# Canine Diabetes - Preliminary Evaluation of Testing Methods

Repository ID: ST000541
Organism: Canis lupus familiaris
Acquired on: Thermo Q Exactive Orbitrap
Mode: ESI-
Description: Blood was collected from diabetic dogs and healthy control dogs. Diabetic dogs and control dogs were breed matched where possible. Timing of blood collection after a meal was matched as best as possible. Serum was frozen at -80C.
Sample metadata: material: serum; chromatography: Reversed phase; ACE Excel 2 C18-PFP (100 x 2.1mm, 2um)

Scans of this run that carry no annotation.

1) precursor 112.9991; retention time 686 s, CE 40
mz[68.995]=100

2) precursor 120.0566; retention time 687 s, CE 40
mz[61.988]=100
mz[64.399]=9
mz[68.437]=10
mz[77.403]=9
mz[88.269]=8
mz[88.286]=9
mz[97.672]=9
mz[102.613]=9
mz[107.253]=10
mz[114.744]=10
mz[120.057]=94

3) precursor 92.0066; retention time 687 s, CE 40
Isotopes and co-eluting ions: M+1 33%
mz[64.006]=2
mz[65.014]=100

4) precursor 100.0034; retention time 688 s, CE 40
mz[52.002]=4
mz[65.011]=4
mz[71.013]=5
mz[72.975]=4
mz[100.004]=100

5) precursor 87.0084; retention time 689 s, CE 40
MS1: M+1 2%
mz[57.418]=6
mz[69.213]=7
mz[70.860]=6
mz[71.599]=6
mz[73.125]=6
mz[74.770]=6
mz[87.008]=100

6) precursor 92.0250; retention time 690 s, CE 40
mz[65.014]=100
mz[92.025]=75

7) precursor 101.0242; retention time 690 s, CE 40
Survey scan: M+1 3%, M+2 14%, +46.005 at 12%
mz[59.013]=40
mz[61.956]=24
mz[61.988]=26
mz[73.029]=100
mz[101.024]=87

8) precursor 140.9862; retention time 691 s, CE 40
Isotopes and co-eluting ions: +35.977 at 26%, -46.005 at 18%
mz[72.992]=25
mz[82.954]=29
mz[83.025]=34
mz[97.060]=100
mz[110.896]=35
mz[112.893]=34

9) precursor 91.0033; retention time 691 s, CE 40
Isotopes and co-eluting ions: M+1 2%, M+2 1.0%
mz[55.983]=78
mz[60.020]=84
mz[65.014]=100

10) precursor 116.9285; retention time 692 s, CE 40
mz[67.056]=4
mz[89.014]=11
mz[90.010]=8
mz[99.926]=31
mz[116.929]=100

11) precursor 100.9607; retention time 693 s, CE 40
mz[50.932]=1
mz[51.001]=1
mz[55.018]=1
mz[59.013]=2
mz[73.029]=4
mz[100.961]=100

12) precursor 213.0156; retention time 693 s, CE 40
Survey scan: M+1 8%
mz[197.992]=100
mz[213.015]=38

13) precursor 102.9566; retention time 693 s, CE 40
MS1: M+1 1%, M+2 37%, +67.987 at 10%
mz[57.034]=13
mz[59.013]=100
mz[61.988]=45
mz[66.907]=12
mz[74.962]=25
mz[102.956]=16

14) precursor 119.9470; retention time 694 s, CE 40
mz[54.020]=3
mz[61.988]=100
mz[65.014]=3
mz[116.867]=3

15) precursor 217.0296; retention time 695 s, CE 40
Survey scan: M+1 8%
mz[58.066]=81
mz[68.740]=95
mz[75.289]=88
mz[89.775]=86
mz[147.090]=97
mz[189.209]=100

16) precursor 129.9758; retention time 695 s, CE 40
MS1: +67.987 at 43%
mz[61.988]=100

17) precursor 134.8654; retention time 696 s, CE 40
mz[65.018]=1
mz[107.025]=1
mz[125.894]=1
mz[134.866]=100

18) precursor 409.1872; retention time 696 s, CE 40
mz[125.470]=94
mz[175.560]=94
mz[201.683]=86
mz[289.819]=100

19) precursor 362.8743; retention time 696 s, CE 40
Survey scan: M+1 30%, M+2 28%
mz[58.822]=84
mz[59.411]=75
mz[60.336]=76
mz[80.581]=69
mz[81.810]=71
mz[99.926]=100
mz[110.608]=76
mz[111.370]=74
mz[116.315]=78
mz[143.136]=76
mz[149.034]=76
mz[212.695]=86
mz[215.709]=82

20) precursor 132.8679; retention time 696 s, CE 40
mz[67.056]=1
mz[96.970]=1
mz[106.041]=1
mz[132.868]=100

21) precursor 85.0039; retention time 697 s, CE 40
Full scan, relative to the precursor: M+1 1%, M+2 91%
mz[57.993]=3
mz[70.906]=2
mz[78.876]=1
mz[85.004]=100

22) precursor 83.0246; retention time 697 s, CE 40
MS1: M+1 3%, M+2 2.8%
mz[52.908]=1
mz[66.959]=1
mz[68.001]=1
mz[83.025]=100

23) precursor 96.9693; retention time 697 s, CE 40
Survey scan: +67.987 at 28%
mz[78.959]=100
mz[96.969]=18

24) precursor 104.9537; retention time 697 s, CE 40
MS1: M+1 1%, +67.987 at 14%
mz[52.951]=93
mz[67.176]=89
mz[67.874]=98
mz[79.275]=100

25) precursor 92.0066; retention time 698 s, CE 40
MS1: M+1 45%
mz[65.014]=100

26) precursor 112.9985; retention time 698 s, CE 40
mz[68.995]=100

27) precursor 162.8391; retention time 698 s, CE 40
mz[94.980]=10
mz[118.993]=94
mz[121.052]=29
mz[162.839]=100

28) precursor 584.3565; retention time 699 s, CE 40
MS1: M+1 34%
mz[60.058]=5
mz[77.941]=5
mz[78.959]=21
mz[125.844]=4
mz[183.863]=4
mz[236.273]=5
mz[299.258]=100
mz[358.891]=5
mz[524.339]=41

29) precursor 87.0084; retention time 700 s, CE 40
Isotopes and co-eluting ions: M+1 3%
mz[68.810]=6
mz[87.008]=100

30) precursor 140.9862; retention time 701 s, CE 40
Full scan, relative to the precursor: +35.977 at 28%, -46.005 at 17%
mz[69.471]=48
mz[69.706]=53
mz[91.291]=55
mz[97.059]=100
mz[111.311]=49
mz[123.187]=49
mz[123.858]=49
mz[131.051]=59

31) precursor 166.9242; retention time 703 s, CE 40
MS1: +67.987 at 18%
mz[52.707]=8
mz[52.765]=9
mz[64.968]=9
mz[110.934]=39
mz[138.930]=100

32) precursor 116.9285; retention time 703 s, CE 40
mz[55.033]=2
mz[59.013]=2
mz[73.029]=4
mz[89.014]=5
mz[98.971]=2
mz[99.926]=33
mz[116.929]=100

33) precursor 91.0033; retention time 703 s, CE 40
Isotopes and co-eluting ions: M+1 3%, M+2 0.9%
mz[59.521]=97
mz[65.634]=95
mz[66.359]=96
mz[75.408]=93
mz[89.447]=100

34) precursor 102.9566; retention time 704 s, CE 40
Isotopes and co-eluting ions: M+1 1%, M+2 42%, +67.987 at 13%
mz[59.013]=100
mz[61.988]=20
mz[74.961]=37
mz[89.925]=56

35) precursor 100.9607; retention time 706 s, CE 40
mz[59.013]=2
mz[73.029]=4
mz[84.945]=1
mz[100.961]=100

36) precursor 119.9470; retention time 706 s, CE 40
mz[61.988]=100

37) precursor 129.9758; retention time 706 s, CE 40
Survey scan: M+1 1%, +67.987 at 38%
mz[61.988]=100
mz[92.088]=5

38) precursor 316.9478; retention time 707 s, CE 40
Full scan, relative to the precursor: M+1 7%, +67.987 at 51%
mz[112.986]=100
mz[126.923]=13
mz[147.166]=15
mz[155.008]=14
mz[233.095]=16

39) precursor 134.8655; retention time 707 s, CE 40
mz[134.866]=100
mz[135.020]=1

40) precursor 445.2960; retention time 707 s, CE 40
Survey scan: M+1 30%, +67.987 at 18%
mz[52.478]=94
mz[52.480]=91
mz[79.647]=80
mz[84.561]=100
mz[84.643]=83
mz[85.624]=84
mz[89.914]=86
mz[147.579]=83

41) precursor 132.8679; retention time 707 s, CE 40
mz[69.959]=1
mz[91.030]=1
mz[132.868]=100

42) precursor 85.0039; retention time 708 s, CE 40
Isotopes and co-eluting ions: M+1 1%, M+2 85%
mz[57.993]=4
mz[85.004]=100

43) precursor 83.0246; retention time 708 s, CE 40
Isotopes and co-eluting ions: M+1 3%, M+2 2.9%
mz[68.001]=2
mz[71.034]=1
mz[83.025]=100

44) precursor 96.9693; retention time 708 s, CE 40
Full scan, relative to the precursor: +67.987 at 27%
mz[78.959]=100
mz[96.969]=16

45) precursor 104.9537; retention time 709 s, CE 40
mz[53.265]=79
mz[55.101]=99
mz[63.251]=100
mz[77.342]=92
mz[82.767]=87
mz[91.921]=98

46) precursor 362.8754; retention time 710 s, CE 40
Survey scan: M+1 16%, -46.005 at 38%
mz[52.308]=42
mz[53.165]=44
mz[54.566]=42
mz[59.875]=47
mz[88.728]=43
mz[89.476]=42
mz[99.309]=42
mz[99.926]=100
mz[126.738]=43
mz[144.719]=48
mz[214.220]=47

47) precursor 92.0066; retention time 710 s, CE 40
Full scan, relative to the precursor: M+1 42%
mz[65.014]=100

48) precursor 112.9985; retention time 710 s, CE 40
mz[68.995]=100

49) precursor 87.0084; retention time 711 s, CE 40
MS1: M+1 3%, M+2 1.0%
mz[58.678]=6
mz[87.008]=100

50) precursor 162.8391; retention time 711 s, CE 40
mz[92.087]=12
mz[94.981]=11
mz[118.993]=88
mz[121.052]=17
mz[162.839]=100

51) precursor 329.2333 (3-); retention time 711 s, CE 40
mz[83.050]=3
mz[90.933]=11
mz[99.081]=3
mz[99.753]=3
mz[102.933]=4
mz[119.855]=3
mz[127.113]=4
mz[130.940]=4
mz[135.050]=3
mz[146.923]=4
mz[159.650]=3
mz[189.829]=3
mz[199.134]=6
mz[201.113]=14
mz[311.223]=5
mz[329.233]=100
mz[373.935]=3
mz[626.642]=3
mz[743.565]=3
mz[781.809]=3

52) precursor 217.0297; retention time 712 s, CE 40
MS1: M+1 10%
mz[59.979]=74
mz[62.120]=83
mz[85.974]=93
mz[92.497]=80
mz[102.052]=100
mz[138.611]=85
mz[169.450]=86

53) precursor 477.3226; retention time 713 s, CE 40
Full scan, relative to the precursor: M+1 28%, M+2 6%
mz[74.272]=90
mz[83.430]=93
mz[120.962]=89
mz[236.301]=99
mz[405.530]=100

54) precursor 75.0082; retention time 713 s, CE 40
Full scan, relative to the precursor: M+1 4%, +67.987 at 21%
mz[51.731]=3
mz[56.661]=3
mz[59.572]=3
mz[59.899]=3
mz[68.791]=3
mz[75.008]=100

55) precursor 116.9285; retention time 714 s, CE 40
mz[65.901]=1
mz[74.031]=1
mz[89.014]=5
mz[90.009]=2
mz[99.926]=34
mz[100.927]=1
mz[116.929]=100

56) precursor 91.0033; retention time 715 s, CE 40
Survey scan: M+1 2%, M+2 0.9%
mz[53.619]=99
mz[60.674]=97
mz[77.043]=100

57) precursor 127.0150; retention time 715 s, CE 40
mz[82.946]=100

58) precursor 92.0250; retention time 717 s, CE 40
mz[65.014]=100
mz[92.025]=82

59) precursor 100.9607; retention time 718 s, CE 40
mz[59.013]=1
mz[73.029]=5
mz[100.961]=100

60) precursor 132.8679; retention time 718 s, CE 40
mz[55.925]=1
mz[65.014]=1
mz[106.041]=1
mz[132.868]=100

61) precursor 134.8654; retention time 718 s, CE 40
mz[65.013]=1
mz[134.866]=100

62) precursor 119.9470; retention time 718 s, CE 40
mz[61.988]=100
mz[63.993]=3
mz[92.086]=4

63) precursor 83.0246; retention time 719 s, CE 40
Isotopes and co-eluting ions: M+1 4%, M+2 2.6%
mz[66.959]=1
mz[68.001]=1
mz[83.025]=100
